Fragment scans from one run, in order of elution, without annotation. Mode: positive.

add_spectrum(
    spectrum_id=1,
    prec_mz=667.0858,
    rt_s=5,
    mz=np.array([648.987,644.020,624.052,623.024,622.030,621.921,604.942,600.741,598.743,546.725,485.788,477.988,415.978,311.926,287.942,282.986,268.922,80.944]),
    intensity=np.array([7.4,4.4,5.4,21.1,100.0,7.8,5.2,4.8,6.4,6.2,4.6,16.3,5.8,7.4,4.4,4.6,4.4,7.2])
)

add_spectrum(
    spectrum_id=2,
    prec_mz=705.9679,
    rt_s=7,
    mz=np.array([646.096,646.009,645.007,644.361,644.011,643.943,641.399,612.847,83.019]),
    intensity=np.array([2.8,3.9,20.6,2.3,100.0,5.2,2.1,2.1,2.9])
)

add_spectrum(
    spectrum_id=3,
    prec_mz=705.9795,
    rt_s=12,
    mz=np.array([705.983,646.021,645.006,644.011,614.826,602.017,282.938]),
    intensity=np.array([10.4,3.6,10.6,100.0,2.5,3.0,2.1])
)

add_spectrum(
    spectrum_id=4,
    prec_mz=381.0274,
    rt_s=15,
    mz=np.array([381.030,379.010,323.023,309.043,297.046,270.057,269.050,254.832,226.007,220.887,207.057,204.056,203.054,199.995,198.863,196.866,164.932,80.948]),
    intensity=np.array([66.2,4.0,6.9,7.6,4.1,4.6,5.9,5.9,4.7,5.0,5.1,4.4,100.0,14.4,3.5,5.2,7.5,9.3])
)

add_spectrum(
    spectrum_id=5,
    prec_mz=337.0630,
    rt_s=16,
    mz=np.array([337.063,310.059,279.058,261.043,247.067,233.048,221.089,205.027,204.025,203.078,203.054,178.008,175.044,162.052,160.027,138.051,132.002,90.978]),
    intensity=np.array([100.0,0.9,7.1,1.6,3.7,1.7,1.6,1.3,11.2,3.3,2.4,1.5,1.1,0.9,1.3,1.1,1.7,1.4])
)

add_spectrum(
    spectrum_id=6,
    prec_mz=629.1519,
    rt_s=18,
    mz=np.array([629.151,338.064,337.063,315.081]),
    intensity=np.array([6.9,11.6,100.0,13.0])
)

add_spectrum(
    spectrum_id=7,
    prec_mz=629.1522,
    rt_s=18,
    mz=np.array([629.149,339.069,338.065,337.062,315.081]),
    intensity=np.array([9.8,2.6,13.8,100.0,13.3])
)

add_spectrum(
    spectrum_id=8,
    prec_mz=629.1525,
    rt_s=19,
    mz=np.array([629.153,339.064,338.066,337.063,315.082,279.057]),
    intensity=np.array([7.9,2.4,12.7,100.0,10.4,2.1])
)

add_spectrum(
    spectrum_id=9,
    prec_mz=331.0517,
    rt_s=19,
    mz=np.array([331.054,306.071,305.068,287.056,269.048,261.074,251.034,249.075,243.069,231.063,225.055,217.086,213.055,211.077,203.056,201.073,181.064,171.044]),
    intensity=np.array([100.0,2.3,14.9,15.4,3.9,2.5,5.2,2.7,13.4,2.4,9.0,2.5,2.4,2.6,2.5,2.6,2.0,1.9])
)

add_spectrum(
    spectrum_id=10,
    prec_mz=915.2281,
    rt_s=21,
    mz=np.array([645.119,629.155,627.135,625.143,624.143,623.136,359.040,353.030,349.056,337.063,333.050,332.056,331.052,316.085,315.079,293.098,287.057,160.060]),
    intensity=np.array([3.2,11.1,2.2,8.0,25.1,84.3,2.4,4.3,4.7,14.0,10.3,13.0,100.0,2.6,28.6,15.6,3.0,3.1])
)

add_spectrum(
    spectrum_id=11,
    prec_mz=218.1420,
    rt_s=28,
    mz=np.array([204.030,201.070,191.150,190.089,189.087,176.037,175.032,159.062,143.079,85.028]),
    intensity=np.array([51.3,39.5,36.8,36.8,75.0,48.7,32.9,67.1,90.8,100.0])
)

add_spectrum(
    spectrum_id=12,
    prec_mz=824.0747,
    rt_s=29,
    mz=np.array([713.461,645.017,644.008,642.898,641.801,622.014,620.019,560.482,414.121,390.072,379.051,353.033,339.972,338.061,315.084,203.057,176.105,132.063]),
    intensity=np.array([12.0,23.6,100.0,12.3,10.3,10.6,10.3,11.0,11.0,9.9,10.3,14.4,10.6,11.0,57.9,27.4,13.0,13.7])
)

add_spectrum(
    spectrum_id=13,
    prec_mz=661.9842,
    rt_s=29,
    mz=np.array([660.034,659.970,647.072,622.032,588.899,539.998,529.915,416.025,413.884,375.006,371.037,369.000,359.042,349.059,316.081,315.079,293.066,138.050]),
    intensity=np.array([9.6,16.8,9.3,100.0,11.1,9.9,11.7,16.5,13.5,14.1,11.4,15.3,9.3,12.3,17.4,97.0,9.3,11.4])
)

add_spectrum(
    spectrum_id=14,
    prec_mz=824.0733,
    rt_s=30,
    mz=np.array([754.647,677.043,673.135,645.004,644.011,624.843,602.971,601.134,498.998,487.875,378.151,359.044,353.029,315.086,294.158,293.101,203.052,150.059]),
    intensity=np.array([7.2,6.5,5.4,14.8,100.0,5.4,5.2,5.2,5.2,5.6,5.2,5.6,10.3,24.1,6.6,5.6,27.6,7.7])
)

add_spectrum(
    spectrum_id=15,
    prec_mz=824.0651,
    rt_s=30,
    mz=np.array([705.047,645.003,644.016,624.026,608.033,570.759,554.523,551.084,480.833,353.027,293.100,276.149,221.065,205.057,203.051,191.038,148.160,125.051]),
    intensity=np.array([10.8,16.4,100.0,8.9,15.4,11.5,11.8,9.2,8.9,12.1,14.1,13.1,9.8,11.8,61.3,9.8,10.8,12.1])
)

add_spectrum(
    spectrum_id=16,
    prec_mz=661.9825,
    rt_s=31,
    mz=np.array([659.981,636.005,622.026,528.049,516.945,506.890,477.985,389.963,381.000,353.037,339.038,336.944,320.079,316.079,315.079,274.932,248.145,129.053]),
    intensity=np.array([45.8,8.3,73.8,12.3,8.6,6.3,11.8,8.8,6.8,13.1,8.1,6.3,7.3,24.4,100.0,6.5,8.6,7.6])
)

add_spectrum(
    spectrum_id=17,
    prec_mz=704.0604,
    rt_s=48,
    mz=np.array([660.878,645.779,645.020,644.012,643.938,622.011,620.704,608.896,546.947,538.968,524.851,504.846,495.887,488.902,488.698,454.872,384.849,83.062]),
    intensity=np.array([7.5,3.9,26.2,100.0,11.7,4.5,6.6,3.9,4.3,5.2,5.7,5.0,7.9,7.7,6.5,5.4,4.8,6.5])
)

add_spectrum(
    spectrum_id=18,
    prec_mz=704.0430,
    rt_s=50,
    mz=np.array([649.621,645.020,644.013,642.229,638.926,586.217,524.765,84.081,83.024]),
    intensity=np.array([2.1,15.3,100.0,2.2,2.1,3.5,3.3,2.4,2.1])
)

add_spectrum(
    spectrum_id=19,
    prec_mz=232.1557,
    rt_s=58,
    mz=np.array([232.157,221.020,213.976,205.158,204.262,188.077,173.084]),
    intensity=np.array([100.0,8.7,12.7,15.8,9.3,7.9,7.9])
)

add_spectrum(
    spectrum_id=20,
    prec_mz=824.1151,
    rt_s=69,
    mz=np.array([798.723,678.853,645.972,645.021,644.011,634.729,630.913,622.026,574.758,482.179,457.984,412.946,410.820,203.053,188.063]),
    intensity=np.array([10.4,9.1,7.2,9.4,100.0,6.8,10.7,9.8,7.2,6.8,5.5,8.1,6.8,23.4,9.8])
)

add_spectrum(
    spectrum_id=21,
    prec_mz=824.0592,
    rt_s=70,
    mz=np.array([769.811,764.711,732.832,705.942,700.726,686.655,645.147,644.013,622.043,590.830,525.761,506.736,487.908,203.053,135.001,120.008]),
    intensity=np.array([5.1,5.4,6.0,9.8,5.7,11.7,6.8,100.0,5.1,7.6,8.7,8.7,7.0,27.9,8.7,9.2])
)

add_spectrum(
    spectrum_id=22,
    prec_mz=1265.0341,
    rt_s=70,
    mz=np.array([1171.715,1145.648,1084.688,1064.463,902.720,876.227,850.197,846.659,668.758,645.013,644.096,644.009,643.894,593.981,561.632,463.493,216.918,158.978]),
    intensity=np.array([5.0,6.2,12.4,11.5,5.9,8.0,13.9,5.0,7.1,18.0,8.6,100.0,13.0,5.0,4.7,12.1,5.3,9.2])
)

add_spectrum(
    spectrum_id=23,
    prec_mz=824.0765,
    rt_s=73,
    mz=np.array([779.844,776.849,668.860,646.013,645.020,644.013,643.790,584.844,583.800,572.839,568.865,489.070,415.011,320.071,210.050,203.052,199.130,164.924]),
    intensity=np.array([12.6,9.8,7.1,9.5,16.9,100.0,8.9,7.1,14.4,8.3,7.4,7.1,8.0,10.7,9.8,42.0,10.4,11.4])
)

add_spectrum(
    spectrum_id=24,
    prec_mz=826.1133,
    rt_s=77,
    mz=np.array([770.437,737.760,646.024,645.010,644.009,643.066,623.030,622.030,568.051,540.003,452.836,331.945,269.931,267.942,207.107,205.097,203.050,188.070]),
    intensity=np.array([4.9,3.8,7.7,6.0,45.6,4.1,16.2,100.0,4.7,3.7,4.9,4.6,4.7,3.9,8.8,17.6,20.6,11.5])
)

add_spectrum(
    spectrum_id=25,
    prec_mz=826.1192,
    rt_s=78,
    mz=np.array([734.969,726.888,706.150,698.976,645.008,644.009,624.030,623.034,622.028,558.027,548.687,249.060,206.104,205.099,203.054,188.070,132.089,117.058]),
    intensity=np.array([3.4,4.1,3.1,3.6,5.0,17.0,5.0,21.0,100.0,3.2,3.1,4.7,8.8,20.0,7.8,23.3,3.2,3.5])
)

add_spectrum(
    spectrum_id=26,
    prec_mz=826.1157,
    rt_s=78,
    mz=np.array([747.051,645.007,644.015,624.025,623.027,622.969,622.027,477.984,312.953,249.060,227.083,207.102,206.096,205.099,203.054,189.075,188.072,146.062]),
    intensity=np.array([2.8,3.0,28.6,5.2,26.7,2.8,100.0,3.4,2.8,3.7,4.2,4.4,4.9,32.4,6.9,8.9,17.5,3.6])
)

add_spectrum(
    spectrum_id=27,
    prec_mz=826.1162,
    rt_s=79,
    mz=np.array([680.534,645.010,644.015,623.309,623.035,622.032,540.008,269.935,206.103,205.096,203.052,189.076,188.071,146.064]),
    intensity=np.array([2.5,4.8,25.9,2.6,12.8,100.0,3.8,2.2,4.7,32.6,8.5,2.6,11.4,2.4])
)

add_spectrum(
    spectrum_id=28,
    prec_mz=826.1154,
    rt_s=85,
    mz=np.array([644.008,623.031,622.028,393.972,206.101,205.100,203.054,189.073,188.071]),
    intensity=np.array([10.7,13.2,100.0,2.5,4.0,23.1,6.6,2.5,14.3])
)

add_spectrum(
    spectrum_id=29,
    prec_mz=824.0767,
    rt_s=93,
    mz=np.array([761.849,659.019,648.763,644.009,643.852,642.663,624.034,623.023,622.027,612.849,590.817,541.017,508.953,466.945,221.062,205.095,203.052,199.061]),
    intensity=np.array([6.6,7.6,7.6,100.0,5.6,6.6,7.8,9.3,46.9,6.4,5.6,7.1,5.4,7.8,11.0,8.1,53.8,13.5])
)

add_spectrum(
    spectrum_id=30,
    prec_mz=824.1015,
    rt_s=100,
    mz=np.array([782.399,690.877,681.856,677.971,645.015,644.015,622.024,615.712,578.575,561.910,506.922,459.183,204.053,203.052,202.046,201.066,176.037,80.948]),
    intensity=np.array([11.4,12.0,9.3,10.2,9.3,100.0,15.7,8.0,11.1,8.6,9.9,9.6,13.3,50.6,13.3,8.0,11.1,25.6])
)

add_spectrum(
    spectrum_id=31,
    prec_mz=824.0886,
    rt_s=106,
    mz=np.array([737.859,734.763,687.702,674.361,671.350,660.931,650.860,645.016,644.012,643.527,520.843,503.914,470.752,386.368,221.065,203.056,189.069,111.859]),
    intensity=np.array([12.2,9.8,7.3,8.5,13.1,10.4,7.6,18.3,100.0,9.4,10.7,7.0,7.9,10.1,10.1,60.4,7.9,9.4])
)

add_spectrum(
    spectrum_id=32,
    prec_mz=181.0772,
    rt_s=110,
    mz=np.array([141.976,141.959,124.050,113.962,97.970]),
    intensity=np.array([68.8,82.8,100.0,57.8,42.2])
)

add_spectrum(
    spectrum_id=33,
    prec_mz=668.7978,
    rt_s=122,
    mz=np.array([665.798,665.573,665.025,659.837,654.304,623.032,622.027,598.386,574.964,495.234,447.246,431.009,413.971,379.902,364.015,244.928,223.104,130.066]),
    intensity=np.array([7.5,11.0,5.8,7.1,9.6,14.5,100.0,6.8,10.2,7.9,6.2,6.4,9.5,6.4,6.0,6.4,6.4,6.2])
)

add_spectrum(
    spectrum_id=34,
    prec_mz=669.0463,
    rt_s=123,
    mz=np.array([669.041,666.996,657.339,648.920,623.037,622.029,617.627,616.632,582.033,572.835,550.922,533.022,526.891,454.408,311.156,275.088,195.087,129.102]),
    intensity=np.array([10.6,11.0,7.9,8.8,18.5,100.0,10.1,9.0,6.6,8.6,8.4,8.6,6.8,7.5,7.0,8.6,6.8,6.8])
)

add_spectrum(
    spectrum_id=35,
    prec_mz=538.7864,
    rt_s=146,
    mz=np.array([538.791,536.620,517.033,506.588,498.914,462.838,452.112,442.261,427.001,425.700,419.982,363.071,290.147,262.147,251.093,233.067,175.121,171.072]),
    intensity=np.array([100.0,10.8,11.3,7.8,8.9,8.1,8.9,8.3,12.1,8.6,13.2,8.6,10.8,10.5,7.5,8.3,10.8,9.7])
)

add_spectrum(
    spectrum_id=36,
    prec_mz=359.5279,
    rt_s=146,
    mz=np.array([353.860,327.180,323.184,322.190,314.149,305.165,298.939,290.144,254.160,227.122,210.125,193.150,175.121,151.120,142.051,121.083,120.082,102.057]),
    intensity=np.array([8.9,8.7,11.4,11.8,12.9,15.4,8.0,11.1,19.6,9.8,24.5,10.2,45.0,15.6,7.8,10.9,100.0,8.7])
)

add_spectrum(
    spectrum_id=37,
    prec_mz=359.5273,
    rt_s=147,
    mz=np.array([354.190,353.856,332.163,323.193,322.189,318.148,305.166,284.196,254.162,210.127,175.117,170.114,166.113,162.090,158.091,157.112,120.082,114.086]),
    intensity=np.array([12.2,26.4,10.0,13.7,24.7,10.0,16.5,10.0,37.2,39.6,10.2,9.5,11.7,9.5,40.6,14.2,100.0,11.5])
)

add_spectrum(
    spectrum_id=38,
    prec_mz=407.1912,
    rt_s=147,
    mz=np.array([407.189,398.009,393.311,389.026,378.834,374.012,329.013,270.963,269.145,268.018,256.988,232.968,229.100,224.029,160.059,140.070,135.003,80.946]),
    intensity=np.array([100.0,16.7,9.3,12.8,7.4,11.5,9.6,13.1,11.5,11.2,9.9,14.7,10.6,9.0,8.3,11.2,11.2,9.9])
)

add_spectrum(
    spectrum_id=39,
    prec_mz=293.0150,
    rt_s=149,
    mz=np.array([293.018,275.171,269.947,263.092,233.077,189.837,181.044,171.028,160.063,144.052,132.067,88.039,82.025]),
    intensity=np.array([100.0,6.7,10.7,7.2,8.4,7.0,9.3,8.7,21.7,11.6,14.5,7.8,7.0])
)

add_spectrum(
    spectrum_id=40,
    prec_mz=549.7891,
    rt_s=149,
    mz=np.array([549.790,547.234,538.649,537.543,531.281,486.974,444.287,384.991,329.009,296.151,244.088,239.083,195.092,179.097,175.122,162.048,129.110,110.069]),
    intensity=np.array([100.0,7.3,6.6,11.5,6.1,6.4,8.4,4.7,6.4,10.8,6.7,6.2,6.1,5.0,6.1,6.9,7.3,13.7])
)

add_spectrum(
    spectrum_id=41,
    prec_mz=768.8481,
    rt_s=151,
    mz=np.array([768.851,765.770,760.380,723.750,718.550,700.905,645.335,645.078,644.019,581.008,490.110,313.114,271.092,240.137,182.084,169.062,153.068,136.077]),
    intensity=np.array([100.0,9.9,12.7,13.4,10.1,10.1,20.5,9.6,10.6,12.7,10.6,11.1,9.6,12.4,19.8,9.6,10.6,9.4])
)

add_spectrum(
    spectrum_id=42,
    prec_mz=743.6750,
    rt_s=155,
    mz=np.array([743.678,738.334,737.997,732.662,681.341,680.838,680.351,678.335,651.836,644.021,578.802,504.772,497.200,382.171,347.093,337.147,240.135,230.078]),
    intensity=np.array([100.0,8.6,7.1,4.8,5.5,4.8,14.9,5.1,5.5,8.7,4.8,6.0,7.0,8.1,4.6,12.1,10.2,4.3])
)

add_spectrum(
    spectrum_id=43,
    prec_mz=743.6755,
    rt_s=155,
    mz=np.array([743.676,740.291,738.675,738.001,737.659,735.872,726.002,681.349,680.852,680.360,655.638,648.968,611.242,497.197,382.175,337.150,268.140,240.135]),
    intensity=np.array([100.0,3.8,4.9,8.1,8.1,5.0,3.5,8.1,10.4,12.2,3.2,4.1,4.2,6.8,8.2,8.6,3.8,7.5])
)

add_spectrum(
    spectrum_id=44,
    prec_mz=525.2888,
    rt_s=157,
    mz=np.array([525.288,523.236,522.116,491.793,481.917,476.917,460.229,448.231,446.502,419.910,407.283,404.870,387.177,342.871,209.128,197.016,176.889,77.031]),
    intensity=np.array([100.0,4.2,3.9,6.6,3.9,4.1,4.1,4.6,7.7,4.1,6.4,5.8,5.0,7.9,3.6,8.8,4.2,6.1])
)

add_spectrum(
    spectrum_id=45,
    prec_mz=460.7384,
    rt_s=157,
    mz=np.array([459.235,388.819,388.217,378.198,371.004,369.699,369.182,367.203,364.864,350.170,333.175,316.115,265.128,264.142,263.140,255.173,209.140,167.118]),
    intensity=np.array([10.1,17.5,10.4,12.1,10.4,11.2,14.2,10.1,9.8,11.5,16.9,9.8,11.5,15.4,100.0,11.2,10.1,9.5])
)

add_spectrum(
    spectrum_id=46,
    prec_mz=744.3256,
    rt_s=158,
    mz=np.array([744.331,740.672,740.293,694.358,684.806,680.338,658.802,644.010,617.043,613.820,602.673,599.837,504.244,445.113,355.156,327.081,240.134,185.056]),
    intensity=np.array([100.0,25.4,31.9,23.8,21.6,26.0,20.0,35.1,20.0,20.0,21.6,29.7,20.0,26.5,21.1,17.8,29.2,23.3])
)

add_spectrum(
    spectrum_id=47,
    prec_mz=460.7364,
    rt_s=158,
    mz=np.array([460.731,452.228,451.734,432.854,424.222,406.147,378.706,378.192,369.199,355.198,351.171,350.174,330.672,320.668,264.142,263.140,237.124,120.079]),
    intensity=np.array([23.4,6.7,5.3,3.6,4.5,3.7,6.3,14.9,7.5,3.5,7.9,9.8,3.7,4.7,13.1,100.0,4.2,3.7])
)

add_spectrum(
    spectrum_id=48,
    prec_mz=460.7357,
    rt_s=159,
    mz=np.array([460.738,451.732,424.231,387.211,378.697,378.200,370.203,355.698,350.174,330.164,329.672,321.163,306.665,290.149,264.144,263.141,254.161,161.105]),
    intensity=np.array([14.3,14.1,4.4,4.0,7.0,20.7,4.2,5.0,16.4,4.5,9.6,4.8,3.8,5.0,17.1,100.0,4.3,4.6])
)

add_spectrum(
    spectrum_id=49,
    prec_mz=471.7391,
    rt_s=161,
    mz=np.array([439.039,435.175,425.175,349.652,338.186,326.124,324.144,296.151,284.084,245.184,201.133,197.101,165.075,159.095,135.071,132.101,86.096,86.076]),
    intensity=np.array([7.0,12.0,7.9,7.2,10.7,7.2,16.6,16.4,9.0,15.6,9.6,7.0,7.6,13.1,8.3,54.2,100.0,7.0])
)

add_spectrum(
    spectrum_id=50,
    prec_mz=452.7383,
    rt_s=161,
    mz=np.array([452.734,426.238,414.697,408.241,401.191,395.246,371.208,370.205,350.166,330.159,312.669,264.147,263.140,254.165,247.906,185.088,155.091,120.085]),
    intensity=np.array([37.0,11.4,10.4,28.2,13.6,10.1,20.2,16.0,14.9,10.1,21.3,28.2,100.0,17.8,10.9,11.2,12.2,11.4])
)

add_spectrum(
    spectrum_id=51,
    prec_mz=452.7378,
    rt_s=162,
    mz=np.array([452.734,451.217,443.730,436.334,429.731,422.519,371.208,370.201,362.703,312.672,265.155,264.143,263.141,254.157,239.090,227.166,185.096,120.079]),
    intensity=np.array([24.0,5.9,9.0,6.7,6.1,5.8,6.0,20.4,5.8,8.4,5.5,27.7,100.0,7.8,5.3,5.5,5.5,8.2])
)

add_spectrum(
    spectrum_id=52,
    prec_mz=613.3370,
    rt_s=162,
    mz=np.array([613.338,554.876,548.076,530.870,507.281,487.223,484.917,440.945,430.825,408.903,394.941,393.921,382.911,335.140,333.100,273.128,208.114,186.136]),
    intensity=np.array([100.0,7.4,6.7,6.7,9.2,8.2,7.9,6.7,6.7,6.7,7.9,6.9,7.7,7.7,9.2,9.7,6.9,7.7])
)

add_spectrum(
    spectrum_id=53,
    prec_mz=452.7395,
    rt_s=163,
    mz=np.array([452.740,412.866,408.242,371.196,370.702,364.128,350.158,333.155,330.942,326.682,313.164,308.181,299.880,264.151,263.138,254.161,217.141,185.095]),
    intensity=np.array([30.8,8.4,13.1,10.7,13.4,13.1,12.0,8.8,8.2,8.8,7.9,8.2,10.4,27.4,100.0,8.4,9.8,12.7])
)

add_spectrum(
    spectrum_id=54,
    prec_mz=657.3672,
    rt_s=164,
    mz=np.array([657.363,654.606,651.760,559.081,544.915,515.272,490.987,464.226,462.201,443.222,401.703,303.049,287.146,278.206,272.046,263.139,258.130,203.061]),
    intensity=np.array([100.0,9.9,10.1,7.3,9.7,9.5,8.9,6.5,6.1,6.9,10.5,6.5,6.7,9.1,7.3,6.7,6.1,6.7])
)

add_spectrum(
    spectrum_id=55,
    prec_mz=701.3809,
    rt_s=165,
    mz=np.array([701.388,678.029,646.016,645.017,644.985,644.841,644.014,643.626,643.250,614.732,582.003,581.126,476.928,472.030,301.971,259.063,242.999,115.054]),
    intensity=np.array([35.5,6.3,5.6,9.3,9.2,4.7,100.0,5.0,4.5,4.7,5.3,5.6,4.5,6.0,4.7,4.5,5.4,7.7])
)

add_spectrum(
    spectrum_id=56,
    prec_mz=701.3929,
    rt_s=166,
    mz=np.array([701.387,668.884,645.008,644.011,628.792,609.106,506.968,490.973,470.713,437.252,432.961,426.185,412.908,408.979,385.061,292.941,278.921,278.051]),
    intensity=np.array([27.4,4.3,14.4,100.0,4.0,4.4,6.1,4.0,5.3,4.0,4.0,3.8,3.8,4.4,4.2,4.2,4.7,4.0])
)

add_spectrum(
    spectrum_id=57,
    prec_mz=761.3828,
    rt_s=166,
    mz=np.array([761.385,744.250,726.566,680.793,644.000,626.708,542.114,535.919,533.278,436.206,435.209,434.206,354.106,328.173,265.058,251.118,213.050,140.067]),
    intensity=np.array([18.3,10.2,11.4,11.7,12.0,9.9,9.9,14.4,11.7,11.7,46.7,100.0,10.8,11.4,10.2,10.5,12.9,12.6])
)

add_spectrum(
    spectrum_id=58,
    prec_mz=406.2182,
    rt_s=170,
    mz=np.array([406.216,364.094,351.176,324.216,303.966,298.199,297.964,278.895,257.149,246.067,229.941,220.027,217.038,215.106,195.129,168.967,139.077,89.057]),
    intensity=np.array([100.0,11.1,9.3,5.3,7.7,9.3,10.8,10.2,7.4,8.1,8.1,18.9,10.2,8.1,13.9,13.0,12.7,10.8])
)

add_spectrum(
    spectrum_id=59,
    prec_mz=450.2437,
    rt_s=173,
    mz=np.array([450.245,448.037,411.032,392.076,388.980,387.008,372.130,372.110,369.834,369.014,359.179,340.912,332.912,276.094,241.061,240.943,238.912,121.099]),
    intensity=np.array([100.0,9.0,6.6,4.8,9.8,6.6,7.7,8.5,10.9,5.9,14.4,7.2,6.9,7.2,6.1,8.8,8.0,13.6])
)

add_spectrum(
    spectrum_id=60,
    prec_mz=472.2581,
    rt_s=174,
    mz=np.array([472.258,436.854,434.105,427.318,427.118,350.948,350.195,297.167,295.122,287.168,260.144,204.116,191.141,185.129,151.104,135.003,133.086,110.072]),
    intensity=np.array([100.0,5.7,5.7,5.9,6.6,5.5,5.9,5.5,6.1,5.5,8.6,8.2,6.6,7.0,9.8,13.3,5.5,7.0])
)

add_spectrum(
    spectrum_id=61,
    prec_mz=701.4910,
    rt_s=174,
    mz=np.array([701.499,690.672,677.333,646.028,645.014,644.009,642.048,601.299,560.041,557.547,479.443,424.955,412.286,386.108,377.074,315.771,132.989,116.070]),
    intensity=np.array([36.3,5.9,5.9,5.1,8.7,100.0,6.1,5.8,6.3,7.2,5.1,6.1,6.4,6.1,5.5,6.3,6.6,5.1])
)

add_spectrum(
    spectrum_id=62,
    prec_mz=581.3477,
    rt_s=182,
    mz=np.array([581.349,570.230,560.966,552.230,499.756,488.697,487.285,394.954,393.326,386.137,377.884,374.978,361.149,359.089,191.095,186.902,130.057,124.083]),
    intensity=np.array([100.0,11.1,9.1,10.4,9.1,11.1,10.7,10.4,14.3,9.8,8.8,17.9,16.9,8.8,9.8,9.8,13.7,30.0])
)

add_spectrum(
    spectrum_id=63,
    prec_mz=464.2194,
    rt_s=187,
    mz=np.array([464.217,462.329,439.009,377.080,374.873,360.046,353.286,318.148,304.147,303.132,298.123,297.125,288.155,217.116,213.138,204.997,137.020,80.055]),
    intensity=np.array([100.0,2.2,3.1,2.2,2.5,2.7,2.8,2.5,2.5,2.9,5.5,35.8,5.4,3.0,2.2,2.1,3.1,3.4])
)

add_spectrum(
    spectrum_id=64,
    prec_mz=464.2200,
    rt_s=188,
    mz=np.array([464.223,430.300,422.138,404.213,401.130,377.060,363.212,337.267,337.117,324.008,316.155,298.125,297.125,284.162,279.109,227.129,133.089,124.017]),
    intensity=np.array([100.0,7.3,4.6,5.6,6.4,5.6,5.3,5.4,5.9,5.1,5.3,27.1,49.0,4.6,5.7,5.6,9.3,5.4])
)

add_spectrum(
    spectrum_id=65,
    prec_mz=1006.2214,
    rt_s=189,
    mz=np.array([1004.385,1002.968,997.370,976.903,861.676,835.251,825.448,811.220,793.869,791.560,787.324,724.089,645.014,644.010,643.946,341.237,129.104,98.061]),
    intensity=np.array([11.9,7.5,9.5,10.3,7.5,9.1,9.3,8.7,7.9,10.7,14.9,7.7,19.6,100.0,12.9,7.5,7.7,8.7])
)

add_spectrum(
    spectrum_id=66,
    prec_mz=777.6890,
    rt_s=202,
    mz=np.array([777.691,775.978,766.370,760.668,747.917,732.688,731.693,725.823,686.576,633.768,626.916,474.062,357.156,350.963,344.664,323.958,309.949,120.073]),
    intensity=np.array([79.8,21.1,13.5,12.9,24.0,15.2,100.0,13.5,13.8,71.5,13.5,14.1,13.2,14.7,16.4,15.2,12.6,16.4])
)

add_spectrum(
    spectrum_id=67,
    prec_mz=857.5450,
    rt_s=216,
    mz=np.array([857.541,853.929,851.996,851.390,851.071,847.950,841.021,840.776,834.350,826.762,818.814,812.855,786.311,366.135,159.093,136.076,129.102,120.079]),
    intensity=np.array([100.0,43.7,28.5,23.5,23.2,33.4,26.5,39.1,31.8,24.8,37.1,26.5,30.5,25.2,61.3,28.1,39.4,27.8])
)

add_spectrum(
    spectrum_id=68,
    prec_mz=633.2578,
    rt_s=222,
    mz=np.array([633.250,573.161,476.871,427.149,425.257,348.168,327.142,300.144,299.141,273.118,254.107,240.122,240.083,205.098,195.098,144.076,120.084,86.096]),
    intensity=np.array([100.0,8.4,10.4,10.0,8.1,8.4,12.0,18.6,27.4,8.8,10.9,7.9,8.8,10.6,10.4,8.4,8.6,8.1])
)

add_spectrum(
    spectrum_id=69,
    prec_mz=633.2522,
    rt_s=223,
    mz=np.array([633.251,631.283,540.006,460.353,459.331,427.270,409.147,394.001,316.139,302.121,300.152,299.140,251.095,226.110,218.133,212.109,188.105,157.106]),
    intensity=np.array([100.0,10.2,12.7,13.6,9.9,11.0,16.7,10.5,10.5,10.8,23.2,65.1,15.6,13.6,18.4,9.9,13.3,10.5])
)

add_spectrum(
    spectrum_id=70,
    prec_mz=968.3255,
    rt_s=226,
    mz=np.array([966.485,964.498,937.033,936.852,455.240,440.219,417.219,416.214,399.217,288.152,248.123,231.104,212.106,147.077,136.076,130.050,120.082,86.095]),
    intensity=np.array([23.4,21.6,27.1,21.8,18.3,28.6,33.9,82.6,32.6,18.1,61.5,28.4,29.5,48.2,58.6,21.6,100.0,73.8])
)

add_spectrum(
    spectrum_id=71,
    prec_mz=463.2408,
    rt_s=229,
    mz=np.array([461.297,445.217,367.146,288.207,287.200,285.186,269.191,245.160,231.138,218.127,217.125,205.123,199.116,192.114,191.108,175.076,165.093,141.020]),
    intensity=np.array([6.7,7.4,9.2,27.7,100.0,8.4,12.9,7.7,5.6,11.7,8.0,35.1,6.9,7.9,44.4,5.9,7.9,19.8])
)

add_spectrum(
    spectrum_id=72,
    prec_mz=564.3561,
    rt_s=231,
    mz=np.array([545.269,544.304,515.208,494.006,470.366,447.248,425.983,425.296,377.220,327.071,270.951,191.136,169.100,164.924,140.085,133.087,103.075,89.061]),
    intensity=np.array([28.2,26.9,30.8,23.1,23.7,26.3,19.9,23.7,35.9,19.9,21.2,21.8,21.2,25.0,23.7,100.0,25.0,21.2])
)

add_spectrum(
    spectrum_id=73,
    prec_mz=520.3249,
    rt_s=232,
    mz=np.array([520.323,498.991,479.090,473.195,472.198,442.164,440.254,431.235,414.877,359.251,351.251,343.101,306.139,251.163,161.101,147.101,142.945,89.054]),
    intensity=np.array([100.0,9.3,10.2,9.6,10.2,8.4,10.8,9.6,12.6,8.4,8.4,10.5,10.2,9.0,12.9,12.0,8.7,10.5])
)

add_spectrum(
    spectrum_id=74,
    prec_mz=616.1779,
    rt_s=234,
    mz=np.array([616.180,614.180,599.262,559.966,558.181,557.160,543.144,540.013,531.206,523.799,498.157,393.974,311.949,291.937,221.126,204.979,175.141,165.940]),
    intensity=np.array([100.0,4.5,5.7,4.0,5.8,20.2,5.7,4.7,3.8,3.9,12.2,3.9,5.0,5.5,4.9,3.4,4.8,3.4])
)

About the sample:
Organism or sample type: Homo sapiens
Mass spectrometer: maXis
Preparation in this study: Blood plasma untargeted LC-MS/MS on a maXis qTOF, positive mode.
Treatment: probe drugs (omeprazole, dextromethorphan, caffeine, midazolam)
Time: 480 min after dosing
Material: blood plasma
Method: LC-MS/MS positive mode maXis
Clinical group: before antibiotics
Data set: INN - Drug Metabolism Blood
